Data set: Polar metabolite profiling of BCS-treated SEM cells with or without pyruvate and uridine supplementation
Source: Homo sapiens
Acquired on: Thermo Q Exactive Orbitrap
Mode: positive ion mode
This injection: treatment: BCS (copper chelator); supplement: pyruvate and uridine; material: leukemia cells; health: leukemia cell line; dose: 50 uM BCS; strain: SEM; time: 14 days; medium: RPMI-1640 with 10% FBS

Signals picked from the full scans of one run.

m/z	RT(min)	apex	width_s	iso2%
160.096	10.31	5.1e4	227	-
258.109	10.33	5.2e5	6	-
154.074	10.33	4.4e5	11	-
133.061	10.33	4.3e5	6	-
249.107	10.33	3.8e5	6	-
324.091	10.33	3.3e5	6	-
164.103	10.33	3.2e5	6	-
321.091	10.33	2.7e5	8	-
241.031	10.33	2.7e5	12	-
257.076	10.33	2.4e5	26	-
278.086	10.33	1.8e5	6	-
248.123	10.33	1.7e5	14	-
171.076	10.33	1.6e5	9	-
365.067	10.33	1.6e5	21	-
248.076	10.33	1.6e5	23	-
319.075	10.33	1.6e5	23	-
350.070	10.33	1.5e5	55	-
277.102	10.33	1.4e5	8	-
757.080	10.33	1.4e5	11	-
251.040	10.33	1.4e5	11	-
368.080	10.33	1.3e5	9	-
185.092	10.33	1.2e5	8	-
132.076	10.33	1.1e5	8	-
274.103	10.33	1.1e5	36	-
206.066	10.33	1.1e5	26	-
248.041	10.33	9.7e4	11	-
292.113	10.33	9.1e4	48	-
101.071	10.33	9.1e4	23	-
322.075	10.33	9.1e4	18	-
259.092	10.33	8.2e4	24	-
260.076	10.33	8.1e4	12	-
155.045	10.33	7.4e4	58	-
141.018	10.33	6.3e4	20	-
129.066	10.33	6.0e4	26	-
365.103	10.33	4.4e4	34	-
291.082	10.33	4.1e4	8	-
159.157	10.33	4.1e4	17	-
337.086	10.36	3.1e5	27	-
235.092	10.36	9.6e4	15	-
347.165	10.36	6.6e4	11	-
213.048	10.36	4.3e4	9	-
262.150	10.36	3.7e4	11	-
271.027	10.38	1.5e5	11	-
209.003	10.38	1.4e5	11	-
270.058	10.38	9.6e4	11	-
190.992	10.38	7.2e4	11	-
187.071	10.38	7.2e4	11	-
287.000	10.38	3.7e4	11	-
252.992	10.41	7.8e4	14	-
154.097	10.41	4.7e4	29	-
179.064	10.41	4.2e4	21	-
349.052	10.44	6.4e4	9	-
137.045	10.44	4.4e4	14	-
232.140	10.46	1.4e5	18	-
142.026	10.49	2.9e5	17	-
221.076	10.49	1.8e5	17	-
164.008	10.49	9.6e4	14	-
220.003	10.49	4.6e4	11	-
221.003	10.49	4.1e4	8	-
176.139	10.49	4.1e4	37	-
241.985	10.49	3.7e4	8	-
243.964	10.51	3.9e4	6	-
332.060	10.54	6.3e4	50	-
146.165	10.54	5.2e4	11	-
309.040	10.54	4.8e4	155	-
231.158	10.54	3.8e4	40	-
196.126	10.56	5.6e4	484	-
245.112	10.59	8.3e4	11	-
357.054	10.59	8.2e4	9	-
190.082	10.59	4.7e4	14	-
172.024	10.59	3.8e4	9	-
335.072	10.61	2.5e5	11	-
319.159	10.61	1.0e5	11	-
307.025	10.61	7.2e4	15	-
136.075	10.61	5.7e4	160	-
385.001	10.61	5.4e4	11	-
402.032	10.61	5.1e4	15	-
217.082	10.61	4.7e4	6	-
175.015	10.61	4.3e4	37	-
305.108	10.61	4.0e4	8	-
290.145	10.64	2.9e5	9	-
248.087	10.64	2.2e5	12	-
270.148	10.64	1.6e5	17	-
214.032	10.64	1.5e5	14	-
475.093	10.64	1.1e5	11	-
390.062	10.64	1.1e5	38	-
262.103	10.64	9.9e4	34	-
250.050	10.64	9.2e4	26	-
184.065	10.64	8.0e4	14	-
233.026	10.64	7.9e4	11	-
184.082	10.64	7.5e4	15	-
285.093	10.64	7.4e4	20	-
280.065	10.64	6.4e4	9	-
283.018	10.64	5.5e4	8	-
246.000	10.64	4.8e4	11	-
225.070	10.64	4.3e4	6	-
123.117	10.64	4.0e4	452	-
232.042	10.66	4.3e5	14	-
234.076	10.66	3.8e5	14	-
281.029	10.66	3.1e5	9	-
